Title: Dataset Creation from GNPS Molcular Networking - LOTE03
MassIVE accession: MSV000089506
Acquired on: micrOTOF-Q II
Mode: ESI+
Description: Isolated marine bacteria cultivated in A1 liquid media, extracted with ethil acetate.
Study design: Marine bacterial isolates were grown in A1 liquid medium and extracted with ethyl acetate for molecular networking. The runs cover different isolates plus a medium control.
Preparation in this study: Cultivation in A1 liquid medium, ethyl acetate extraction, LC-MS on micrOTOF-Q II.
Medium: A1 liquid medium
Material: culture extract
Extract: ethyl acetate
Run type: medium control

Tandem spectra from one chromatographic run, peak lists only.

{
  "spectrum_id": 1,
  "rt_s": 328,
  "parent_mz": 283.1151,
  "mz": [91.0438,96.9934,103.0559,109.0280,111.0253,117.0685,121.0732,126.0699,130.0685,136.1063,145.0577,150.1192,158.0686,159.0842,249.0856,262.1246,265.0901,265.2475,266.1010,267.0861,268.0896,281.1100],
  "intensity": [52,54,66,82,77,77,77,56,131,54,90,54,68,72,68,73,208,57,97,1000,124,57]
}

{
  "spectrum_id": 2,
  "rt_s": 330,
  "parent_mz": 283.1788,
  "mz": [89.0538,98.0584,103.0505,105.0594,110.0217,110.0827,115.0545,121.0514,124.0763,130.0779,131.0736,133.0864,189.2260,204.2257,239.0996,252.0705,263.1230,264.1498,265.1209,266.1589,267.0961,281.1076],
  "intensity": [242,242,428,191,211,144,150,134,155,464,222,1000,186,160,206,144,175,170,206,144,902,273]
}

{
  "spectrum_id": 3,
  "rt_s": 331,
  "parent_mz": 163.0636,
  "mz": [94.0646,102.0424,103.0637,105.0671,105.8787,106.1403,106.9683,119.0546,120.0549,149.0287],
  "intensity": [112,144,238,1000,88,131,38,156,425,300]
}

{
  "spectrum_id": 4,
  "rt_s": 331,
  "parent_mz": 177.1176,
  "mz": [93.0518,97.0357,98.9769,102.0331,103.0558,104.0531,105.0657,107.9291,115.0585,128.0538,129.0487,130.0686,131.0778,134.0636,146.0558,157.0655,158.0755],
  "intensity": [62,77,111,71,1000,228,108,44,126,97,82,892,84,89,31,77,62]
}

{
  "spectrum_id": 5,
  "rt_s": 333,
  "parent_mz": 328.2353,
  "mz": [96.0518,103.0459,107.0555,110.0727,113.0247,122.0694,123.0829,124.0834,126.0342,130.0655,133.0828,139.0958,144.0533,268.1250,281.1190,283.1717,284.1849,299.1006,311.1380,312.1236,314.0705,326.1419],
  "intensity": [133,75,77,888,73,222,652,99,98,143,76,95,118,85,130,1000,248,121,70,168,74,85]
}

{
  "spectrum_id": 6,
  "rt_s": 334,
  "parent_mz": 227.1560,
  "mz": [86.0566,92.0601,95.0232,96.0727,97.0286,100.0649,109.0553,112.0339,114.0877,115.0444,119.0719,121.0314,123.0980,125.0720,132.0848,136.1158,138.0778,149.0238,152.1418,153.0856,169.1218,181.1216],
  "intensity": [958,311,187,233,197,290,192,181,1000,218,212,238,290,425,202,585,187,207,238,223,228,181]
}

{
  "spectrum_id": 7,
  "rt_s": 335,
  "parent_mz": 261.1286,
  "mz": [91.0529,98.0581,107.0506,108.0547,113.0726,119.0492,136.0789],
  "intensity": [119,124,1000,89,65,64,159]
}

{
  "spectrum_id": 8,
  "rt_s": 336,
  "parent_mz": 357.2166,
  "mz": [91.0502,96.0455,103.0467,107.0575,121.0264,123.0855,125.0265,268.0857,272.1397,290.2053,303.9778,307.1040,313.0949,315.0867,323.1128,324.0991,326.1502,334.0496,339.1367,340.0912,340.2024,355.1575],
  "intensity": [176,172,361,194,176,216,211,216,181,203,194,251,176,198,216,308,198,291,423,251,242,1000]
}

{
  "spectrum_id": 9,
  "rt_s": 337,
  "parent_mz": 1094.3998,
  "mz": [315.0431,316.0588,330.0311,333.0576,334.0683,356.0782,374.0795,467.1170,468.1219,573.1644,574.1628,575.1688,576.1675,577.1729,616.1861,834.2859,835.2582,836.2755,837.2660,852.2834,853.2762,854.2856],
  "intensity": [54,78,98,137,43,92,70,100,46,126,120,1000,626,86,102,202,169,100,42,176,85,67]
}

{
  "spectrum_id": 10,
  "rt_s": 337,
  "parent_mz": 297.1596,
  "mz": [89.0543,91.0473,95.0077,97.0320,98.0950,103.0522,104.0329,105.0692,119.0216,130.0715,133.0943,172.0802,248.9208,254.0997,268.1115,270.1423,279.0803,280.0685,282.0718,282.1743,283.1719,286.1006],
  "intensity": [84,54,75,49,80,85,49,117,73,87,143,66,63,57,57,68,52,66,54,78,1000,56]
}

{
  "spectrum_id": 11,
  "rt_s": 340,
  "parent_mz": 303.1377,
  "mz": [91.0530,98.0618,107.0492,261.1264,262.1313,267.1124,268.1043,284.1822,285.1269,286.1274,287.1325,303.1347],
  "intensity": [39,37,91,418,81,63,37,49,1000,336,68,526]
}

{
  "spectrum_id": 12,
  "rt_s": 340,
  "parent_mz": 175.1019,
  "mz": [92.0474,102.0406,103.0553,105.0354,117.0539,120.0565,130.0643,131.0657,134.1064,158.0618,161.0420,173.0942],
  "intensity": [102,201,491,77,40,173,1000,71,104,184,71,71]
}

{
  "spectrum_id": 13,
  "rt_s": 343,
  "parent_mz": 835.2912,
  "mz": [264.0509,283.0303,302.1000,316.0482,333.0595,343.0672,350.0645,357.0613,358.0705,427.1411,470.1610,527.1464,573.2243,574.6863,575.1588,576.1731,577.1493,579.1439,579.3065,596.2245,616.2111,618.1707],
  "intensity": [166,170,154,353,1000,162,166,369,498,166,158,162,178,216,324,693,365,253,257,170,170,170]
}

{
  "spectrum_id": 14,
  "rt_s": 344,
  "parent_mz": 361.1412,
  "mz": [104.0651,105.0681,130.0691,130.1572,174.8269,181.0798,261.1182,265.1438,268.1708,281.1305,290.0304,302.1121,315.0270,317.0777,331.1033,333.0619,334.0504,341.1858,343.2019,356.0673,359.1537,361.1416],
  "intensity": [51,44,83,54,45,45,77,45,60,59,49,60,59,102,59,347,92,49,49,170,104,1000]
}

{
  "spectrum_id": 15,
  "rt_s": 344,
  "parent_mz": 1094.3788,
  "mz": [315.0463,316.0523,330.0404,331.0522,333.0551,334.0651,356.0642,371.0678,467.1101,468.1080,573.1647,574.1542,575.1681,576.1656,577.1788,616.1857,834.2803,835.2815,836.2875,837.2890,852.2736,853.2722],
  "intensity": [74,54,86,52,216,60,92,55,64,111,76,145,1000,451,115,127,227,231,105,53,226,106]
}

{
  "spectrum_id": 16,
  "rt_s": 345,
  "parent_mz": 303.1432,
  "mz": [91.0496,98.0582,106.0618,107.0495,110.0899,115.0518,119.0555,123.0802,125.0877,130.0698,134.0629,261.1224,262.1494,284.1209,285.1223,286.1256,287.0792,301.1198],
  "intensity": [30,165,48,108,34,47,78,81,53,89,58,442,36,180,1000,219,35,62]
}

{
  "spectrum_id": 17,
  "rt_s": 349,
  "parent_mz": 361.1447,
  "mz": [100.0760,101.0217,112.0969,124.1150,128.0448,136.0659,199.0921,263.0816,282.0503,298.0847,305.1227,312.1152,323.1153,324.1247,325.0883,329.0413,331.1060,333.0624,342.1641,359.1635,359.3430,361.1407],
  "intensity": [28,21,19,47,21,45,23,22,19,22,19,29,23,21,21,20,21,27,26,41,21,1000]
}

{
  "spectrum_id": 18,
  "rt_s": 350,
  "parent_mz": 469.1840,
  "mz": [97.0669,98.0567,103.0509,107.0515,120.0747,129.0799,260.2314,261.1239,262.1319,263.1394,271.1066,293.1136,295.1505,297.0758,370.0739,379.1221,385.1326,403.1572,413.1140,451.1258,453.2039,467.2170],
  "intensity": [55,72,89,96,75,47,44,1000,121,91,45,93,46,43,43,82,43,63,59,48,56,43]
}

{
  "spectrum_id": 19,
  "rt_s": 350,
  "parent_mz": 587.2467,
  "mz": [107.0566,114.0530,120.0776,261.1260,262.1331,286.1207,288.0783,295.1198,299.1295,311.0832,325.1389,326.1095,327.1321,328.1349,329.1183,331.1315,369.1019,389.1024,390.1052,407.1527,439.1497,462.1199],
  "intensity": [136,63,149,995,182,56,45,177,92,47,45,59,1000,283,115,48,43,51,51,43,55,42]
}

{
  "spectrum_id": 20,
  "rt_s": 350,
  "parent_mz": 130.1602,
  "mz": [130.1606],
  "intensity": [1000]
}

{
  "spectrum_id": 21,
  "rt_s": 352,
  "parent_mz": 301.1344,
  "mz": [103.0582,115.0486,121.0708,130.0671,131.0684,262.1278,267.1040,269.1538,283.1591,284.1035,285.1189,286.1278],
  "intensity": [71,93,35,527,54,34,43,36,43,621,1000,31]
}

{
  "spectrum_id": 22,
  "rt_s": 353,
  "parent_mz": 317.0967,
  "mz": [92.0499,102.0897,103.0636,105.0720,111.0822,115.0279,130.0676,130.1689,133.0472,255.0904,261.0877,270.1296,271.1049,272.1018,281.1155,284.0935,285.1069,298.1182,299.1230,300.1488,301.0725,315.1404],
  "intensity": [75,1000,73,77,70,79,111,85,77,77,124,179,109,96,79,124,92,71,111,115,83,477]
}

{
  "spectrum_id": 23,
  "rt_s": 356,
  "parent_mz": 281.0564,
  "mz": [96.0328,98.0580,99.0446,103.0672,107.0487,110.0745,113.0267,114.0883,120.0699,122.0718,123.0804,124.0766,144.1818,147.0490,148.0876,194.1106,262.1016,265.1028,266.1203,266.2176,279.1361,281.0562],
  "intensity": [30,71,33,31,36,28,38,28,30,166,399,32,34,28,36,32,68,84,31,30,50,1000]
}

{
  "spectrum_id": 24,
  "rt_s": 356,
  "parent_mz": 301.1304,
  "mz": [102.0603,103.0601,108.0639,109.0747,115.0534,130.0668,131.0734,142.0584,155.0456,282.1129,283.1131,284.1032,285.1149,286.1030],
  "intensity": [35,152,33,38,32,963,38,42,40,34,144,1000,431,34]
}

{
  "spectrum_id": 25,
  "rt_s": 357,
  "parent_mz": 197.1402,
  "mz": [97.0721,98.0575,99.0641,100.0744,101.0757,108.0829,109.0915,110.0873,124.1124,125.0745,141.1423,152.1074,154.0762,169.1455],
  "intensity": [53,1000,69,285,31,37,82,50,412,34,116,30,70,76]
}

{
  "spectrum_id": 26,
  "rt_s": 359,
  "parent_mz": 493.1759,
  "mz": [136.0550,264.1201,265.1126,268.0577,274.0987,293.1112,294.0900,296.1359,297.0583,304.1281,308.0767,315.0682,337.1689,338.0806,339.0872,447.1670,465.1870,466.1883,477.1484,488.1967,489.2033,491.1786],
  "intensity": [62,93,101,55,55,61,100,57,560,60,78,454,60,221,67,145,1000,131,65,268,81,252]
}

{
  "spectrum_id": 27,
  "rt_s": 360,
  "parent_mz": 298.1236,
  "mz": [100.0689,102.0915,109.0629,115.0483,130.0718,149.0340,153.0988,154.0704,182.0888,223.0957,253.0947,254.1042,255.1199,263.0498,270.1214,281.0886,281.2023,282.1021,283.0964,284.1078,296.1500,298.1216],
  "intensity": [19,29,19,17,20,13,17,27,16,14,55,27,64,16,21,234,24,91,13,48,18,1000]
}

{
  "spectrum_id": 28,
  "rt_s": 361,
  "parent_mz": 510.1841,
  "mz": [91.0503,261.1192,268.0551,294.0915,295.0362,296.0511,297.0602,312.0789,314.0566,315.0696,332.0826,337.0931,338.1063,355.0881,357.0680,418.1778,446.1733,464.1834,482.1807,483.1750,507.1783,510.1837],
  "intensity": [177,246,185,162,182,688,324,158,278,365,282,150,239,248,216,318,182,297,1000,269,162,536]
}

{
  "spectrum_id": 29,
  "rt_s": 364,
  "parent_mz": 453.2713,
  "mz": [91.0533,95.0518,98.0529,108.0984,109.0660,113.0725,124.0983,134.0574,153.0695,164.9777,182.1433,227.1310,262.1398,274.1165,292.0123,292.1419,298.1176,407.2324,417.2004,435.2148,438.1691,451.2058],
  "intensity": [377,227,176,187,165,1000,172,172,187,180,172,297,176,172,194,494,275,267,410,363,168,421]
}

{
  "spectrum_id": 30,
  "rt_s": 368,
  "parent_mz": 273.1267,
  "mz": [91.0527,103.0565,111.0961,115.0568,116.0591,128.0621,129.0644,130.0669,131.0612,134.0590,140.0575,154.0709,181.0955,182.0847,193.0959,195.0888,255.1137,256.1179,271.0912,273.1251],
  "intensity": [7,31,15,62,10,8,5,119,9,7,7,6,9,23,5,6,109,23,7,1000]
}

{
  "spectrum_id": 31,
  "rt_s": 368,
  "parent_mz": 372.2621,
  "mz": [91.0514,101.0546,103.0630,119.0481,123.0788,129.0463,130.1655,133.0808,134.0360,167.0935,283.1744,312.1989,313.0907,323.1160,324.1407,325.1614,327.2014,328.1940,337.1579,353.1321,355.1445,370.1475],
  "intensity": [62,35,54,123,52,56,41,179,41,44,60,38,38,48,65,38,1000,170,45,156,56,107]
}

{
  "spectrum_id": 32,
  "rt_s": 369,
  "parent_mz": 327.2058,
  "mz": [89.0564,100.0793,111.0407,115.0469,117.0628,133.0807,155.0784,260.0334,269.0997,273.1426,275.1891,277.0954,282.1136,283.1856,291.1625,292.1202,299.0671,307.1655,309.0918,311.1021,313.1438,327.2058],
  "intensity": [475,182,174,153,178,343,157,153,198,252,145,157,227,310,145,248,149,178,277,165,165,1000]
}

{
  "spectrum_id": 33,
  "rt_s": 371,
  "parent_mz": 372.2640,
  "mz": [105.0686,109.0650,111.0600,118.0330,119.0495,121.0528,122.0756,136.0635,148.0496,283.1736,292.1295,296.2426,323.1731,325.1284,327.2049,328.2033,329.2096,338.1536,354.1537,355.1306,370.1553,372.2669],
  "intensity": [64,32,35,30,71,42,67,39,31,136,39,30,31,50,1000,136,36,35,41,69,144,190]
}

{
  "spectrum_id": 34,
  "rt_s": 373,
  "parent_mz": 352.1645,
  "mz": [94.0373,103.0542,119.0383,130.0735,133.0990,136.0610,137.0378,146.0626,148.0779,185.1010,202.1137,270.1169,274.1194,292.1785,311.0934,320.1523,329.0929,335.1329,336.0275,336.1336,350.1860,352.1670],
  "intensity": [18,30,70,32,21,73,23,30,23,36,20,30,38,16,22,19,19,25,17,64,98,1000]
}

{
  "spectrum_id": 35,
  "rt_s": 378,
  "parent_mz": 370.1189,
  "mz": [91.0512,94.0358,103.0598,105.0728,118.0390,119.0371,121.0355,134.0393,135.0466,136.0648,137.0632,146.0392,147.0445,149.0666,174.0399,177.0579,300.0697,322.0743,352.1086,353.1422,368.1396,370.1205],
  "intensity": [46,52,94,65,41,208,62,148,91,1000,65,110,76,91,39,117,45,63,158,49,41,344]
}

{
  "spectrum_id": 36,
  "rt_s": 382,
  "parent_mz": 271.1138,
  "mz": [103.0457,113.0665,115.0548,116.0522,117.0523,120.0550,123.0385,130.0701,137.0825,140.0498,143.0567,153.0787,164.0626,169.0755,181.1018,183.1051,211.0875,227.0746,237.1084,255.1162,256.1004,264.0986],
  "intensity": [173,125,742,274,165,311,149,557,169,290,206,173,157,133,153,145,133,206,153,1000,165,121]
}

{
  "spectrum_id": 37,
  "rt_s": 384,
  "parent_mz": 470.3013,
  "mz": [86.0557,114.0824,124.1109,130.0673,131.0721,153.1444,227.1402,244.1113],
  "intensity": [39,154,57,1000,117,61,176,52]
}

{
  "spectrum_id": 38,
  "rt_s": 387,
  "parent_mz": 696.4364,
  "mz": [153.1423,181.1412,227.1559,453.2775,454.2802,455.2817],
  "intensity": [106,139,234,1000,371,58]
}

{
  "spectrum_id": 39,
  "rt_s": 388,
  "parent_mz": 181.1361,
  "mz": [92.0571,93.0636,94.0397,96.0298,97.0590,102.0532,103.0586,107.0458,111.0937,114.0451,115.0552,120.0522,121.0646,122.0783,128.0528,129.0513,153.1348,155.0895,155.8242,165.1172],
  "intensity": [130,98,236,197,157,291,901,236,232,276,272,193,1000,134,240,220,134,165,51,173]
}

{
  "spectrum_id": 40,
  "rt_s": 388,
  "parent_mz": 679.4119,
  "mz": [97.0419,181.1326,227.1480,284.0645,319.1401,324.0973,326.1519,349.0651,357.1944,375.1423,392.1145,417.1522,450.0904,452.1231,453.2734,454.2787,455.1234,456.1404,457.1278,493.0840,506.1690,653.2065],
  "intensity": [79,89,152,79,117,87,80,80,82,87,80,79,97,141,1000,263,111,112,119,80,181,79]
}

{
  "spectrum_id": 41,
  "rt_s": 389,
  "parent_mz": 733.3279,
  "mz": [281.0590,284.1109,299.0702,322.0847,341.0753,348.1055,363.1096,364.1014,365.1045,366.1175,463.1385,489.1809,504.1796,505.1961,506.1886,507.1960,508.2021,509.2051,524.1997,525.2037,548.2263,549.2243],
  "intensity": [65,34,148,91,38,33,38,48,37,32,39,33,46,72,1000,780,203,34,203,110,151,90]
}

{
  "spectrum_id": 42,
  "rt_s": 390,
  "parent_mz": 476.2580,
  "mz": [91.0525,103.0558,113.0464,120.0683,121.0675,227.1518,249.1215,250.1245,269.1001,290.1458,295.1169,305.0872,307.1039,319.1031,342.0812,343.1396,344.2282,372.0958,394.1469,425.0733,458.2040,474.2156],
  "intensity": [350,410,140,271,177,151,1000,202,134,556,137,142,165,140,131,137,157,157,151,162,151,165]
}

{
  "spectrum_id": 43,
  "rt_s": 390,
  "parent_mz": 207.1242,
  "mz": [91.0440,94.0167,98.8551,99.0754,103.0430,104.0592,105.0738,105.9532,108.0720,116.0610,117.0633,118.0688,121.0709,123.0543,128.0557,135.1210,137.0249],
  "intensity": [349,349,55,422,101,303,853,138,404,266,1000,339,293,514,404,312,83]
}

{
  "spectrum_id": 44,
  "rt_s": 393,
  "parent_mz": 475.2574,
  "mz": [91.0515,92.0526,120.0792,136.1149,203.1066,249.1293,250.1044,265.0889,290.1449,299.0872,300.1106,336.0852,342.1373,352.1147,373.1829,424.1729,433.1194,442.1615,443.1920,457.2133,459.2349,473.2010],
  "intensity": [471,176,1000,132,107,683,114,158,335,145,134,114,174,121,154,107,107,127,123,165,138,114]
}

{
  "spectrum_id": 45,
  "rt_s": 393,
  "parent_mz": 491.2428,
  "mz": [119.0551,120.0797,136.0655,264.0968,265.1005,266.1099,267.0818,276.0587,284.1107,305.1771,310.1023,320.0894,322.0920,339.1311,348.0485,380.1348,391.2044,448.1905,460.1952,473.2047,489.2219,491.2411],
  "intensity": [381,381,381,643,770,476,532,445,429,397,373,389,413,492,397,405,373,381,452,730,667,1000]
}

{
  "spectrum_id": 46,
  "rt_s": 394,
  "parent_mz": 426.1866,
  "mz": [110.0771,111.0878,114.0858,120.0902,125.0791,268.0959,275.0922,284.1160,285.1359,286.1535,296.1618,331.1097,337.1437,361.1721,379.2052,389.1155,394.1334,400.1772,407.0609,407.1790,424.1733,426.1808],
  "intensity": [49,38,21,19,20,27,17,17,187,31,18,20,24,20,18,26,35,22,19,20,40,1000]
}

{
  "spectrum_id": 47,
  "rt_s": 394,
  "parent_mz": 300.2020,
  "mz": [102.0908,265.1015,281.1047,283.1093,284.1149,298.1342],
  "intensity": [63,61,32,1000,204,83]
}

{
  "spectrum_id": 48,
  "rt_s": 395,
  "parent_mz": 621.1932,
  "mz": [298.1165,308.1173,327.1421,329.1405,338.1204,347.0860,352.2167,362.0848,363.0965,373.0835,392.1130,394.1428,397.1142,398.1176,415.1127,453.1331,461.1338,506.1877,507.2001,524.1926,548.2280,606.2000],
  "intensity": [529,434,456,485,507,463,419,1000,728,456,441,463,787,471,478,507,419,544,985,529,441,471]
}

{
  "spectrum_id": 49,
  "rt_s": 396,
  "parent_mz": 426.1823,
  "mz": [109.0473,110.0702,130.0796,140.0574,155.0797,253.0772,268.1131,283.1011,285.1323,286.1171,294.1480,319.1069,389.1467,391.1642,392.1379,394.1465,395.1681,398.1732,409.1603,410.1609,424.1707,426.1832],
  "intensity": [19,140,22,21,20,20,18,74,232,21,31,19,41,21,25,26,20,67,24,34,25,1000]
}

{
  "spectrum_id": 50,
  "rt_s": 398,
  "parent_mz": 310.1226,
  "mz": [94.0620,99.0418,111.1200,129.0872,130.0621,136.0646,143.0891,169.0750,184.0764,263.0665,266.0792,275.1322,276.0854,281.1409,283.1130,291.1423,292.1115,293.0936,295.1090,295.2436,308.1430,310.1225],
  "intensity": [21,25,21,23,63,41,20,33,21,26,31,22,21,32,33,46,49,63,31,21,37,1000]
}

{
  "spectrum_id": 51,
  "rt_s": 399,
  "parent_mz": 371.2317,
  "mz": [66.0726,91.0501,97.0692,101.0638,111.0453,130.0601,133.0825,257.0952,263.1138,282.0449,284.0910,297.1014,313.0923,327.2113,328.0735,337.1018,351.1579,352.1228,354.1272,355.0992,368.9677,369.1556],
  "intensity": [233,247,320,315,291,364,325,247,374,223,238,359,233,383,277,286,243,364,286,325,311,1000]
}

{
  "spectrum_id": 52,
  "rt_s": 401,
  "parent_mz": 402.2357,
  "mz": [121.0428,143.0821,250.0792,283.1606,285.1721,287.1354,291.0727,298.1049,307.1695,310.1376,315.0212,320.0631,322.0435,333.0339,353.0987,367.1876,369.1092,382.1686,383.1570,384.1317,386.1610,400.1774],
  "intensity": [357,357,381,1000,341,365,357,405,532,373,437,365,341,373,341,635,484,698,730,476,635,762]
}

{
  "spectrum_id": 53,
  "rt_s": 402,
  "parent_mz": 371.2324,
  "mz": [91.0525,115.0420,120.0595,133.0851,263.0941,275.1401,276.0919,283.1792,288.0850,290.0484,292.1024,306.1395,310.1385,322.0967,327.1423,334.1507,335.1105,336.1098,351.1026,354.1998,356.1653,369.3173],
  "intensity": [336,402,385,1000,623,369,336,819,459,369,377,566,393,451,754,443,361,369,524,369,475,467]
}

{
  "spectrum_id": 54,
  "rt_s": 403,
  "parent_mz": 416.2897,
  "mz": [95.0433,111.0829,121.0199,130.0695,137.0776,281.0696,282.0739,298.1023,300.1500,327.2112,339.0675,358.1005,363.1058,370.1754,371.2296,372.1471,372.2353,398.1396,400.2140,401.1465,414.1569,416.2837],
  "intensity": [68,54,85,105,52,92,52,57,64,120,56,50,64,48,1000,82,182,94,90,82,61,267]
}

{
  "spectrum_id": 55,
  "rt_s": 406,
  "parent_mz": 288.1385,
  "mz": [94.0264,96.9771,98.0718,103.0567,104.0515,115.0669,116.0544,117.0572,122.0224,130.0673,131.0683,136.1139,143.1184,158.0766,186.0766,268.0761,269.1310,270.0610,270.1866,271.1484,272.1076,286.1178],
  "intensity": [37,44,43,635,81,63,48,46,45,1000,105,51,48,47,48,47,52,40,43,54,89,56]
}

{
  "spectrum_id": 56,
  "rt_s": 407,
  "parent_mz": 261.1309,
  "mz": [91.0504,98.0460,103.0545,104.0574,107.0492,114.0578,119.0704,120.0826,121.0865],
  "intensity": [116,32,733,60,89,33,35,1000,90]
}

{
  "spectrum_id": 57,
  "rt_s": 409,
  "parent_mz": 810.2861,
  "mz": [315.0374,316.0619,317.0539,333.0581,334.0653,356.0599,374.0577,375.0680,376.0782,387.0672,388.0606,389.0747,397.1021,404.0808,416.0894,477.1064,550.1592,551.1749,552.1790,553.1853,574.1747,592.2071],
  "intensity": [128,93,96,347,109,166,342,803,203,442,100,212,137,122,98,154,1000,938,526,123,130,166]
}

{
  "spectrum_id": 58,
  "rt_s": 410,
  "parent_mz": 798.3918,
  "mz": [120.0818,261.1250,262.1283,263.1273,521.2467,522.2493,523.2492],
  "intensity": [102,1000,359,39,402,274,55]
}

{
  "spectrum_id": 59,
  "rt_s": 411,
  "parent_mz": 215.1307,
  "mz": [91.0494,93.0461,95.0563,102.0421,103.0571,104.0415,105.0681,109.0974,110.1027,110.9971,115.0570,119.0965,120.0734,128.0493,132.0740,141.0722,142.0704,143.0715,152.0692,156.0598,169.0856,210.0375],
  "intensity": [270,174,185,290,1000,174,151,120,178,39,378,54,182,112,151,278,243,104,131,81,185,96]
}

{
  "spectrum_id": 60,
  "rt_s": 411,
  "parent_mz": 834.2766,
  "mz": [283.1401,286.1360,286.2336,310.0877,314.0464,315.0538,333.0549,356.0750,357.0914,358.0319,382.0738,397.1093,435.1034,456.1379,483.0885,574.1540,575.1680,576.1583,577.1828,593.1349,616.1975,629.2153],
  "intensity": [44,45,45,49,77,101,251,194,83,54,47,77,75,64,70,712,1000,439,88,60,236,44]
}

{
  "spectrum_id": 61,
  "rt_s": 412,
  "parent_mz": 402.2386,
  "mz": [103.0455,131.0736,263.1598,279.1314,283.1749,284.1841,295.1664,314.0530,315.0187,317.0605,318.0519,327.2132,332.0580,333.0459,339.1893,360.0525,361.0636,378.0592,379.0516,383.1191,385.2136,386.1714],
  "intensity": [815,262,195,251,1000,182,283,396,217,241,235,315,307,195,225,219,479,358,310,281,631,321]
}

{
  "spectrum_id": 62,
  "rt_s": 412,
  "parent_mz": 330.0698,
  "mz": [94.0397,97.0097,103.0521,109.0262,110.0913,112.0184,119.0420,130.0544,131.0677,134.0915,136.0616,184.0808,250.0961,265.1253,269.0973,271.1778,294.1291,295.1292,296.0551,297.1100,312.0927,328.1292],
  "intensity": [627,301,320,523,294,438,471,275,301,333,1000,281,399,386,353,373,314,386,458,320,268,536]
}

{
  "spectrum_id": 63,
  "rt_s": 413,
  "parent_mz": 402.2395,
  "mz": [99.0482,103.0400,131.0716,133.0898,263.1485,283.1708,295.1846,305.1716,314.0361,315.0366,317.0610,332.0487,333.0414,339.2145,360.0441,361.0622,365.1049,378.0546,384.2173,385.2041,386.2045,400.1382],
  "intensity": [219,965,519,382,376,1000,315,213,598,467,230,510,297,265,248,667,227,720,210,796,224,408]
}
